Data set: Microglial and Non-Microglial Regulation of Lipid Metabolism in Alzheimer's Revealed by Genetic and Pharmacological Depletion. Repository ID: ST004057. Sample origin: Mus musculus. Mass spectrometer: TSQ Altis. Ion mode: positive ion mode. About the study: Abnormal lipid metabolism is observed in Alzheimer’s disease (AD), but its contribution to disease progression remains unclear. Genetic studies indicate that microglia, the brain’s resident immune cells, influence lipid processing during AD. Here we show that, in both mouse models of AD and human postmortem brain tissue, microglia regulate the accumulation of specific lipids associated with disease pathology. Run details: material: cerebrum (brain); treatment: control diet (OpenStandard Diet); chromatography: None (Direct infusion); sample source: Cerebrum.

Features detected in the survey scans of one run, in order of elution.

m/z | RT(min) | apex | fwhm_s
500.4 | 0.03 | 1.2e5 | 8
514.8 | 0.07 | 1.2e5 | 8
596.1 | 0.07 | 6.8e4 | 9
868.2 | 0.07 | 2.7e4 | 7
871.9 | 0.08 | 3.9e4 | 6
930.8 | 0.08 | 2.0e4 | 7
724.9 | 0.10 | 8.0e4 | 7
963.5 | 0.10 | 3.4e4 | 7
968.0 | 0.10 | 2.1e4 | 7
625.8 | 0.12 | 7.7e4 | 8
907.8 | 0.12 | 5.1e4 | 6
623.6 | 0.12 | 4.1e4 | 6
944.4 | 0.12 | 3.8e4 | 5
606.7 | 0.13 | 4.4e4 | 5
519.7 | 0.13 | 4.0e4 | 4
915.9 | 0.13 | 2.6e4 | 6
664.7 | 0.15 | 3.0e4 | 8
985.6 | 0.15 | 2.1e4 | 5
880.0 | 0.15 | 1.9e4 | 8
510.9 | 0.17 | 8.0e4 | 6
660.8 | 0.18 | 2.6e4 | 7
988.4 | 0.57 | 1.9e5 | 20
961.9 | 0.57 | 1.9e5 | 10
963.8 | 0.58 | 2.4e5 | 38
993.3 | 0.58 | 2.2e5 | 4
926.2 | 0.58 | 2.0e5 | 5
928.0 | 0.58 | 1.9e5 | 11
973.0 | 0.60 | 2.4e5 | 7
954.1 | 0.60 | 1.9e5 | 21
995.8 | 0.60 | 1.8e5 | 14
994.9 | 0.60 | 1.7e5 | 12
960.0 | 0.60 | 1.5e5 | 6
998.4 | 0.62 | 2.2e5 | 24
985.3 | 0.62 | 2.0e5 | 10
920.8 | 0.63 | 2.3e5 | 8
979.1 | 0.63 | 1.6e5 | 6
880.8 | 0.65 | 2.4e5 | 19
952.0 | 0.65 | 1.9e5 | 11
980.7 | 0.65 | 1.8e5 | 14
958.5 | 0.67 | 2.4e5 | 23
934.2 | 0.67 | 2.2e5 | 7
904.1 | 0.67 | 2.0e5 | 11
891.1 | 0.70 | 1.9e5 | 6
974.1 | 0.72 | 1.9e5 | 15
905.8 | 0.72 | 1.7e5 | 13
886.0 | 0.73 | 1.9e5 | 11
916.1 | 0.73 | 1.7e5 | 11
869.9 | 0.75 | 2.3e5 | 21
942.1 | 0.75 | 1.7e5 | 6
894.3 | 0.75 | 1.7e5 | 11
519.7 | 0.77 | 2.2e5 | 10
665.8 | 0.77 | 2.2e5 | 5
970.0 | 0.77 | 1.8e5 | 10
988.1 | 0.78 | 2.2e5 | 11
904.8 | 0.78 | 2.1e5 | 13
996.9 | 0.78 | 1.8e5 | 11
900.0 | 0.78 | 1.5e5 | 6
963.3 | 0.80 | 1.8e5 | 12
986.6 | 0.83 | 2.2e5 | 39
996.3 | 0.83 | 2.1e5 | 14
977.1 | 0.83 | 2.1e5 | 4
981.9 | 0.83 | 1.1e5 | 7
962.7 | 0.89 | 2.4e5 | 285
955.5 | 0.89 | 1.9e5 | 275
998.6 | 0.92 | 2.2e5 | 263
951.5 | 0.92 | 2.1e5 | 20
960.1 | 0.99 | 1.6e5 | 13
964.4 | 1.00 | 2.1e5 | 247
905.1 | 5.02 | 2.4e5 | 269
951.2 | 5.02 | 2.3e5 | 256
858.8 | 5.02 | 2.0e5 | 246
983.8 | 5.02 | 1.6e5 | 267
997.5 | 5.04 | 2.2e5 | 251
993.4 | 5.04 | 2.1e5 | 248
991.3 | 5.05 | 2.4e5 | 249
931.8 | 5.05 | 2.2e5 | 259
996.0 | 5.05 | 1.9e5 | 250
635.8 | 5.06 | 2.4e5 | 6
602.1 | 5.06 | 2.1e5 | 252
618.2 | 5.06 | 1.9e5 | 3
983.2 | 5.06 | 1.8e5 | 258
965.4 | 5.08 | 2.3e5 | 254
920.2 | 5.08 | 2.1e5 | 6
948.1 | 5.08 | 2.1e5 | 4
733.8 | 5.08 | 2.0e5 | 6
963.1 | 5.08 | 1.8e5 | 249
892.0 | 5.09 | 2.4e5 | 11
660.1 | 5.09 | 2.4e5 | 10
883.2 | 5.09 | 2.3e5 | 19
949.2 | 5.09 | 2.3e5 | 10
869.0 | 5.09 | 2.3e5 | 6
865.0 | 5.09 | 2.1e5 | 5
966.2 | 5.10 | 2.4e5 | 259
932.2 | 5.10 | 2.2e5 | 19
977.0 | 5.10 | 2.2e5 | 6
958.0 | 5.10 | 2.1e5 | 7
878.9 | 5.10 | 2.0e5 | 250
614.1 | 5.10 | 2.0e5 | 251
951.9 | 5.10 | 1.9e5 | 12
972.3 | 5.10 | 1.9e5 | 260
949.8 | 5.12 | 2.1e5 | 20
976.2 | 5.12 | 2.0e5 | 251
985.3 | 5.13 | 2.3e5 | 252
715.1 | 5.13 | 2.1e5 | 10
903.2 | 5.14 | 2.4e5 | 255
961.8 | 5.14 | 2.4e5 | 252
931.0 | 5.14 | 2.4e5 | 250
952.9 | 5.14 | 2.2e5 | 258
943.6 | 5.16 | 2.3e5 | 266
989.9 | 5.16 | 2.3e5 | 6
911.2 | 5.16 | 2.3e5 | 10
922.9 | 5.16 | 2.2e5 | 16
649.0 | 5.16 | 2.2e5 | 267
608.1 | 5.16 | 2.0e5 | 66
965.0 | 5.17 | 2.3e5 | 18
625.3 | 5.17 | 2.2e5 | 12
988.3 | 5.18 | 2.4e5 | 12
990.9 | 5.18 | 2.3e5 | 263
650.8 | 5.18 | 2.2e5 | 6
992.9 | 5.18 | 2.1e5 | 257
648.2 | 5.18 | 2.0e5 | 5
970.3 | 5.20 | 2.3e5 | 11
713.9 | 5.20 | 2.2e5 | 10
719.9 | 5.20 | 2.1e5 | 7
604.9 | 5.20 | 1.7e5 | 6
698.9 | 5.20 | 1.6e5 | 6
985.7 | 5.21 | 2.4e5 | 12
917.2 | 5.21 | 2.3e5 | 9
962.3 | 5.21 | 2.2e5 | 260
993.3 | 5.21 | 1.8e5 | 7
690.9 | 5.22 | 2.4e5 | 9
950.8 | 5.22 | 2.2e5 | 14
636.3 | 5.24 | 2.3e5 | 8
889.3 | 5.24 | 1.9e5 | 8
878.0 | 5.25 | 2.3e5 | 8
980.7 | 5.25 | 2.0e5 | 10
860.9 | 5.26 | 2.4e5 | 9
988.7 | 5.26 | 1.9e5 | 5
658.9 | 5.28 | 2.2e5 | 6
976.7 | 5.28 | 2.2e5 | 18
913.0 | 5.28 | 2.2e5 | 10
609.0 | 5.29 | 2.4e5 | 38
668.6 | 5.29 | 2.4e5 | 21
626.8 | 5.29 | 2.2e5 | 14
881.4 | 5.29 | 2.1e5 | 5
656.7 | 5.29 | 2.1e5 | 7
639.3 | 5.30 | 2.4e5 | 7
893.0 | 5.30 | 2.3e5 | 6
600.7 | 5.30 | 1.5e5 | 4
960.6 | 5.32 | 2.4e5 | 283
953.3 | 5.32 | 2.2e5 | 13
933.1 | 5.33 | 2.4e5 | 8
969.4 | 5.33 | 2.2e5 | 12
956.2 | 5.33 | 2.2e5 | 19
911.9 | 5.34 | 2.3e5 | 6
612.8 | 5.34 | 2.3e5 | 5
656.8 | 5.34 | 2.2e5 | 63
931.5 | 5.34 | 1.9e5 | 19
951.2 | 5.36 | 2.4e5 | 6
689.0 | 5.36 | 2.3e5 | 14
671.0 | 5.36 | 2.2e5 | 22
996.8 | 5.36 | 2.0e5 | 18
956.6 | 5.37 | 2.3e5 | 13
894.1 | 5.37 | 2.3e5 | 21
986.1 | 5.37 | 2.1e5 | 17
958.0 | 5.37 | 2.1e5 | 6
630.0 | 5.37 | 2.1e5 | 8
608.5 | 5.38 | 1.8e5 | 6
706.2 | 5.40 | 2.3e5 | 7
989.5 | 5.40 | 1.9e5 | 4
974.2 | 5.41 | 2.4e5 | 11
688.5 | 5.44 | 2.4e5 | 27
917.8 | 5.44 | 2.4e5 | 21
617.1 | 5.44 | 2.2e5 | 9
622.3 | 5.45 | 2.3e5 | 30
930.0 | 5.45 | 2.2e5 | 27
998.1 | 5.45 | 2.2e5 | 6
974.9 | 5.45 | 1.8e5 | 8
633.1 | 5.45 | 1.7e5 | 5
689.3 | 5.46 | 2.4e5 | 6
956.1 | 5.46 | 2.3e5 | 7
958.8 | 5.46 | 2.1e5 | 38
888.9 | 5.48 | 2.4e5 | 9
962.4 | 5.48 | 2.2e5 | 13
666.6 | 5.48 | 2.2e5 | 48
684.0 | 5.48 | 2.0e5 | 6
887.0 | 5.49 | 2.4e5 | 8
639.4 | 5.49 | 2.3e5 | 11
997.2 | 5.49 | 2.3e5 | 34
983.7 | 5.50 | 2.4e5 | 14
703.2 | 5.50 | 2.4e5 | 10
972.8 | 5.50 | 2.3e5 | 19
981.0 | 5.50 | 2.2e5 | 12
667.9 | 5.50 | 2.2e5 | 5
942.6 | 5.52 | 2.3e5 | 13
602.9 | 5.52 | 2.2e5 | 6
664.3 | 5.52 | 2.0e5 | 10
969.5 | 5.53 | 2.3e5 | 9
659.3 | 5.54 | 2.4e5 | 9
636.3 | 5.54 | 2.3e5 | 36
994.6 | 5.54 | 2.2e5 | 13
619.7 | 5.54 | 1.8e5 | 6
890.3 | 5.56 | 2.4e5 | 12
719.1 | 5.56 | 2.4e5 | 10
907.1 | 5.56 | 2.4e5 | 12
611.4 | 5.56 | 2.4e5 | 31
944.3 | 5.56 | 2.3e5 | 5
992.2 | 5.56 | 2.2e5 | 8
857.8 | 5.57 | 2.3e5 | 13
960.6 | 5.58 | 2.1e5 | 18
956.6 | 5.60 | 2.4e5 | 22
688.9 | 5.60 | 2.0e5 | 7
949.2 | 5.60 | 1.8e5 | 5
716.8 | 5.61 | 2.3e5 | 7
954.9 | 5.61 | 2.1e5 | 18
620.6 | 5.61 | 2.0e5 | 21
618.1 | 5.61 | 1.7e5 | 7
891.0 | 5.62 | 2.4e5 | 36
944.8 | 5.62 | 2.4e5 | 35
893.3 | 5.62 | 2.4e5 | 9
663.8 | 5.62 | 2.3e5 | 7
926.9 | 5.62 | 1.9e5 | 6
969.8 | 5.64 | 2.4e5 | 49
990.1 | 5.64 | 2.3e5 | 6
689.3 | 5.64 | 2.1e5 | 8
627.8 | 5.64 | 2.1e5 | 4
690.1 | 5.64 | 2.0e5 | 5
920.6 | 5.65 | 2.4e5 | 34
660.1 | 5.65 | 2.4e5 | 14
978.6 | 5.65 | 2.3e5 | 37
940.3 | 5.65 | 2.2e5 | 5
986.9 | 5.66 | 2.3e5 | 15
927.2 | 5.66 | 2.0e5 | 8
928.1 | 5.66 | 1.9e5 | 8
886.1 | 5.68 | 2.4e5 | 6
865.9 | 5.68 | 2.2e5 | 9
916.9 | 5.68 | 2.2e5 | 4
948.4 | 5.69 | 2.4e5 | 13
953.2 | 5.69 | 2.3e5 | 13
967.5 | 5.69 | 2.2e5 | 25
606.0 | 5.69 | 2.1e5 | 8
686.0 | 5.70 | 2.3e5 | 14
669.9 | 5.70 | 2.3e5 | 8
620.0 | 5.70 | 2.2e5 | 16
688.8 | 5.70 | 2.2e5 | 6
671.0 | 5.70 | 1.8e5 | 4
875.2 | 5.70 | 1.6e5 | 7
983.6 | 5.72 | 2.4e5 | 30
974.2 | 5.72 | 2.2e5 | 9
988.1 | 5.72 | 2.0e5 | 4
881.1 | 5.73 | 2.3e5 | 10
612.1 | 5.73 | 2.3e5 | 32
698.0 | 5.73 | 2.1e5 | 6
969.4 | 5.73 | 2.1e5 | 6
995.4 | 5.73 | 1.8e5 | 6
845.2 | 5.74 | 2.3e5 | 7
919.7 | 5.76 | 2.4e5 | 46
666.2 | 5.76 | 2.0e5 | 14
610.2 | 5.76 | 2.0e5 | 26
959.2 | 5.77 | 2.3e5 | 16
971.2 | 5.77 | 2.3e5 | 4
657.9 | 5.77 | 2.3e5 | 7
619.0 | 5.78 | 2.4e5 | 10
991.0 | 5.78 | 2.4e5 | 10
684.7 | 5.78 | 2.1e5 | 6
877.0 | 5.80 | 2.4e5 | 11
950.0 | 5.80 | 2.0e5 | 8
866.0 | 5.81 | 2.3e5 | 6
977.5 | 5.81 | 2.3e5 | 47
664.0 | 5.81 | 2.1e5 | 6
974.9 | 5.82 | 2.4e5 | 59
880.2 | 5.82 | 2.4e5 | 5
989.9 | 5.82 | 2.2e5 | 26
998.1 | 5.82 | 2.0e5 | 9
885.3 | 5.84 | 2.4e5 | 18
667.0 | 5.85 | 2.3e5 | 22
620.7 | 5.85 | 2.0e5 | 8
996.4 | 5.86 | 2.4e5 | 6
647.9 | 5.86 | 2.4e5 | 12
959.8 | 5.86 | 2.2e5 | 18
690.5 | 5.88 | 2.3e5 | 14
999.0 | 5.88 | 2.0e5 | 6
619.8 | 5.88 | 1.9e5 | 9
638.1 | 5.88 | 1.6e5 | 6
954.3 | 5.89 | 2.3e5 | 12
613.7 | 5.89 | 2.2e5 | 10
918.3 | 5.89 | 2.1e5 | 13
968.4 | 5.89 | 2.1e5 | 9
688.7 | 5.91 | 2.0e5 | 5
641.8 | 5.92 | 2.0e5 | 6
630.2 | 5.92 | 1.6e5 | 6
921.6 | 5.95 | 2.4e5 | 14
690.9 | 5.95 | 2.1e5 | 4
705.9 | 5.95 | 1.6e5 | 4
912.3 | 5.96 | 2.4e5 | 16
924.4 | 5.96 | 2.3e5 | 23
942.0 | 5.96 | 2.3e5 | 13
883.1 | 5.96 | 2.1e5 | 6
640.6 | 5.97 | 2.4e5 | 14
962.6 | 5.97 | 2.4e5 | 18
956.6 | 5.97 | 2.3e5 | 8
604.0 | 5.97 | 2.2e5 | 27
703.1 | 5.97 | 2.0e5 | 11
635.9 | 5.97 | 1.9e5 | 7
998.1 | 5.99 | 2.4e5 | 10
887.8 | 6.00 | 2.4e5 | 10
889.2 | 6.00 | 2.3e5 | 5
907.1 | 6.00 | 2.0e5 | 8
939.3 | 6.00 | 1.7e5 | 12
929.5 | 6.01 | 2.3e5 | 26
894.0 | 6.01 | 2.1e5 | 29
960.6 | 6.01 | 1.9e5 | 10
986.4 | 6.01 | 1.7e5 | 6
702.0 | 6.03 | 2.3e5 | 10
925.4 | 6.03 | 2.3e5 | 12
988.5 | 6.03 | 2.3e5 | 44
652.7 | 6.03 | 1.8e5 | 6
619.6 | 6.04 | 2.3e5 | 16
917.3 | 6.05 | 2.1e5 | 8
948.4 | 6.07 | 2.4e5 | 38
928.9 | 6.08 | 2.1e5 | 10
660.3 | 6.08 | 1.8e5 | 14
877.0 | 6.09 | 2.4e5 | 10
685.3 | 6.09 | 2.4e5 | 14
636.5 | 6.09 | 2.2e5 | 33
960.2 | 6.09 | 2.2e5 | 5
990.9 | 6.11 | 2.4e5 | 10
705.1 | 6.11 | 2.4e5 | 5
985.6 | 6.11 | 2.3e5 | 77
875.2 | 6.11 | 2.3e5 | 9
949.0 | 6.11 | 2.3e5 | 19
614.1 | 6.11 | 1.9e5 | 10
989.2 | 6.11 | 1.8e5 | 6
657.1 | 6.12 | 2.4e5 | 18
976.9 | 6.12 | 2.2e5 | 3
649.9 | 6.13 | 2.3e5 | 29
605.8 | 6.13 | 1.9e5 | 5
995.5 | 6.15 | 2.4e5 | 18
957.7 | 6.15 | 2.4e5 | 57
624.7 | 6.15 | 2.3e5 | 7
929.2 | 6.15 | 1.8e5 | 5
650.3 | 6.16 | 2.4e5 | 95
608.5 | 6.16 | 1.6e5 | 6
945.1 | 6.17 | 2.4e5 | 27
959.0 | 6.17 | 2.4e5 | 38
677.4 | 6.19 | 2.4e5 | 18
907.1 | 6.19 | 2.3e5 | 6
918.9 | 6.19 | 2.3e5 | 14
837.8 | 6.19 | 2.3e5 | 5
972.1 | 6.20 | 2.3e5 | 22
973.2 | 6.20 | 2.3e5 | 21
615.2 | 6.21 | 2.4e5 | 10
961.6 | 6.21 | 2.4e5 | 36
685.1 | 6.21 | 2.3e5 | 13
663.4 | 6.21 | 2.2e5 | 5
987.2 | 6.21 | 2.0e5 | 9
961.0 | 6.23 | 2.4e5 | 29
931.4 | 6.23 | 2.4e5 | 32
996.4 | 6.23 | 2.3e5 | 24
622.6 | 6.23 | 2.2e5 | 29
922.1 | 6.23 | 2.2e5 | 10
665.5 | 6.23 | 2.2e5 | 30
640.6 | 6.24 | 2.3e5 | 24
983.5 | 6.24 | 2.0e5 | 15
880.1 | 6.25 | 2.4e5 | 12
988.2 | 6.25 | 2.3e5 | 5
968.2 | 6.27 | 2.3e5 | 17
634.1 | 6.28 | 2.2e5 | 10
658.0 | 6.28 | 2.1e5 | 7
892.0 | 6.29 | 2.3e5 | 20
886.2 | 6.29 | 2.1e5 | 18
608.7 | 6.29 | 1.9e5 | 20
986.8 | 6.31 | 2.4e5 | 29
887.2 | 6.32 | 2.2e5 | 9
604.8 | 6.32 | 2.2e5 | 19
618.1 | 6.33 | 2.4e5 | 30
728.7 | 6.33 | 2.4e5 | 14
868.0 | 6.33 | 2.2e5 | 6
961.3 | 6.33 | 2.0e5 | 10
978.5 | 6.35 | 2.4e5 | 6
876.2 | 6.35 | 2.4e5 | 15
961.8 | 6.35 | 2.2e5 | 20
614.8 | 6.35 | 2.0e5 | 10
605.9 | 6.35 | 1.6e5 | 6
945.9 | 6.36 | 2.4e5 | 13
953.0 | 6.36 | 2.2e5 | 8
639.7 | 6.36 | 2.0e5 | 19
620.1 | 6.36 | 1.9e5 | 51
964.2 | 6.37 | 2.3e5 | 4
988.6 | 6.37 | 2.3e5 | 25
621.8 | 6.37 | 2.1e5 | 31
626.6 | 6.37 | 2.1e5 | 27
622.8 | 6.37 | 1.7e5 | 6
665.9 | 6.39 | 2.4e5 | 11
677.7 | 6.40 | 2.4e5 | 8
960.9 | 6.40 | 2.3e5 | 9
648.1 | 6.40 | 2.3e5 | 9
606.5 | 6.40 | 2.2e5 | 18
925.6 | 6.40 | 2.1e5 | 6
922.1 | 6.40 | 1.9e5 | 7
